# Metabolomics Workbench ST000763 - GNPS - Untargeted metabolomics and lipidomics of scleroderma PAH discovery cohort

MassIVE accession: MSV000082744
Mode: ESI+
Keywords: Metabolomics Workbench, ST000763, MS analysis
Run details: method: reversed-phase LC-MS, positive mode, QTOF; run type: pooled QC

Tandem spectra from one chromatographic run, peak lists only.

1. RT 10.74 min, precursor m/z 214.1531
    197.128;999
    214.156;969
    172.987;519
    127.089;470
    113.951;427
    113.037;396
    155.084;369
    154.979;250
    131.089;204
    85.041;181
    112.967;142
    140.998;79
    69.961;75
    89.116;42

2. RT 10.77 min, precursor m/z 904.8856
    605.548;999
    603.533;805
    607.563;315
    631.566;250
    577.519;194
    887.807;147
    575.504;74
    265.254;50
    901.940;46
    579.536;32
    341.306;30
    607.161;30
    339.290;27

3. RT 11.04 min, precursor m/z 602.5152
    602.517;999
    88.113;461
    88.075;37
    519.298;22
    519.219;11

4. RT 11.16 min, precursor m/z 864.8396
    591.572;999
    565.553;853
    577.518;305
    847.800;182
    563.533;177
    593.586;126
    579.528;104
    806.557;96
    605.551;77
    584.574;76
    847.850;66
    787.656;53
    563.489;42
    369.338;39
    782.564;36
    765.646;35
    723.453;34
    564.491;31
    607.580;30
    564.516;28
    619.600;27
    829.640;27
    647.650;25
    675.653;24
    847.750;23
    829.808;23
    619.627;22
    847.694;22

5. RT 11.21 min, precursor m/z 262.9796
    262.982;999
    104.993;330
    83.001;114
    222.043;89
    132.141;86
    143.055;78
    203.071;77
    203.120;64
    142.973;54
    179.054;48
    221.095;40
    203.031;38
    203.107;38
    143.034;32
    101.013;28
    101.003;27
    88.118;25
    102.969;18
    203.045;13
    64.979;7

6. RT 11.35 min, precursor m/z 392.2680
    149.023;999
    150.026;521
    167.034;126
    280.163;75
    168.037;70
    279.160;41
    71.087;35
    113.133;27
    331.955;25
    296.915;24
    314.926;23
    57.073;21

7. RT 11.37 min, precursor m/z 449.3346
    59.063;999
    350.340;135
    88.114;107
    366.194;84
    306.199;79
    366.159;78
    366.213;58
    432.298;56
    432.348;56
    348.208;56
    354.946;51
    362.210;49
    407.193;49
    350.183;45
    348.148;42
    362.185;40
    264.952;39
    89.119;38
    367.152;38
    306.115;37
    389.081;36
    366.243;35
    362.228;34
    102.128;33
    391.229;33
    279.148;30
    389.005;30
    389.183;30

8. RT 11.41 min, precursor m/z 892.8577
    857.711;999
    827.660;932
    619.603;577
    593.587;545
    575.378;268
    875.719;249
    621.618;207
    591.561;184
    875.842;179
    323.099;149
    815.644;139
    647.633;118
    605.548;103
    577.514;91
    612.610;83
    845.673;80
    810.647;60
    675.665;58
    810.598;55
    834.599;45
    563.540;41
    799.628;40
    262.254;30
    592.545;30
    369.352;30
    607.563;25
    579.539;25
    547.352;24

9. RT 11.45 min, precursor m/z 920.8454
    920.842;999
    623.576;933
    647.578;167
    369.353;63
    367.339;24

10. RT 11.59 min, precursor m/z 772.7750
    755.764;999
    475.524;488
    184.074;119
    492.552;74
    279.233;49
    643.642;44
    571.617;40
    298.275;39
    125.134;29
    97.102;26
    100.114;26
    517.499;24
    111.117;23
    531.513;21

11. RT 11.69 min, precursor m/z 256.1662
    239.143;999
    256.167;616
    163.076;498
    127.087;287
    154.977;253
    214.154;195
    105.034;179
    113.951;151
    195.953;112
    84.083;108
    133.085;90
    85.041;81
    89.061;73
    197.090;59
    173.128;52
    59.053;48
    155.082;43
    196.003;42
    88.114;41
    77.039;30
    101.107;30
    214.121;30
    131.081;29
    126.091;28
    170.080;26
    173.095;23
    215.033;22
    135.965;21

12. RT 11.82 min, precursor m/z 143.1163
    143.118;999
    101.108;986
    59.063;888
    84.082;508
    102.092;167
    60.047;71

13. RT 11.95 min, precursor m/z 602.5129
    602.516;999
    88.113;361
    88.077;50
    525.214;27
    537.261;14
    555.258;9

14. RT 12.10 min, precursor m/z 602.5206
    602.516;999
    88.113;370
    88.077;50
    525.217;45
    537.260;26

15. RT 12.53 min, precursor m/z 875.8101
    576.506;999
    602.520;997
    578.520;859
    575.503;528
    601.519;461
    577.518;386
    858.758;224
    604.533;131
    788.615;96
    760.582;42
    603.540;38
    857.713;38

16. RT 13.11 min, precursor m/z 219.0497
    98.976;999
    159.033;387
    158.996;176
    54.989;51
    203.142;40
    219.053;40
    71.955;28
    200.924;27

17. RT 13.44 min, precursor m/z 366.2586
    279.093;999
    88.113;759
    366.261;268
    201.046;90
    223.107;39
    331.255;39
    282.183;34
    324.201;23
    265.126;21

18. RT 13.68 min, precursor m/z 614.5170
    614.516;999
    100.113;208
    579.374;104
    563.344;86
    281.016;58
    597.384;30
    597.454;25
    295.031;21
    266.999;21
    549.330;20
    252.984;17
    309.051;15
    83.088;13
    551.300;11
    579.546;9
    309.087;7
    133.086;6
    554.199;5
    224.169;5

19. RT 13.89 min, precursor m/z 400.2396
    88.113;999
    88.077;67
    74.097;49
    383.283;41
    383.223;40
    271.153;37

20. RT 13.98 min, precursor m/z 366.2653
    279.094;999
    88.113;648
    366.261;256
    201.046;97
    331.253;39
    223.108;36
    282.182;32
    324.194;25

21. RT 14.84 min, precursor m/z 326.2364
    88.113;999
    309.228;258
    239.149;137
    265.992;72
    265.956;67
    89.117;64
    88.076;57
    284.158;46
    284.199;46
    102.129;45
    107.967;44
    100.113;43
    309.178;40
    224.116;37
    309.276;36
    225.173;36
    181.015;35
    225.120;32
    197.128;32
    171.113;31
    127.086;31
    225.087;31
    225.139;31
    267.131;30
    243.192;28
    183.106;28
    84.080;27
    59.052;26

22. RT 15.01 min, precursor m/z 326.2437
    88.113;999
    326.247;842
    309.226;196
    239.144;116
    265.986;70
    265.955;64
    89.117;61
    181.013;48
    225.120;43
    223.976;41
    100.113;41
    309.194;39
    88.077;38
    267.134;38
    309.153;38
    127.086;36
    183.109;35
    224.108;32
    102.127;32
    84.083;30
    171.116;27
    225.090;25
    200.144;25
    309.132;25
    241.189;25
    266.979;23
    284.169;23
    107.967;22

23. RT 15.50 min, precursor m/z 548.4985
    548.505;999
    475.416;963
    419.353;871
    149.060;376
    167.070;217
    531.478;185
    107.050;163
    163.112;49
    219.175;33
    205.124;32
    88.113;24

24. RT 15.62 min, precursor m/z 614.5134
    614.516;999
    100.113;197
    579.372;71
    563.345;62
    281.016;59
    597.385;36
    597.460;32
    549.325;20
    267.002;17
    295.030;14
    551.309;13
    83.088;12
    252.981;11
    579.533;10
    309.043;8
    297.016;7
    133.087;7
    309.083;6

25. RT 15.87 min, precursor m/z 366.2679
    279.093;999
    88.113;576
    201.046;95
    223.109;50
    331.248;38
    324.194;28
    282.181;24

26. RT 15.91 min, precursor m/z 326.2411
    88.113;999
    309.228;205
    265.991;133
    239.144;78
    284.197;75
    284.160;63
    265.955;63
    181.015;58
    239.159;56
    88.076;53
    89.115;46
    100.115;43
    223.977;43
    225.089;38
    84.082;36
    199.144;34
    309.188;34
    243.175;34
    224.108;32
    309.154;32
    242.186;30
    59.052;30
    127.086;28
    267.171;27
    266.150;27
    225.126;27
    102.130;27
    107.965;26

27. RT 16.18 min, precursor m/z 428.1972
    88.113;999
    428.200;838
    102.129;812
    100.113;414
    338.866;181
    367.954;111
    116.145;100
    323.940;95
    307.954;92
    271.154;92
    393.229;54
    367.926;52
    186.113;49
    238.980;47
    299.154;47
    88.077;46
    185.120;46
    60.084;46
    367.995;46
    342.932;44
    383.987;43
    240.949;42
    411.298;41
    383.329;40
    327.082;37
    323.964;37
    307.899;36
    356.878;35

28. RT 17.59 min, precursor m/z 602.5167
    602.516;999
    88.113;386
    88.077;61
    537.257;16
    525.218;15
    525.238;11

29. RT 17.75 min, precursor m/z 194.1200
    194.118;999
    135.044;476
    107.050;192
    135.090;40
    77.041;37
    58.068;35
    152.120;16
    110.071;12
    79.055;12
    166.131;11
    152.083;11
    176.111;11
    111.092;10

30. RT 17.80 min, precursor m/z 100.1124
    55.058;999
    83.088;790
    100.114;759
    53.042;39
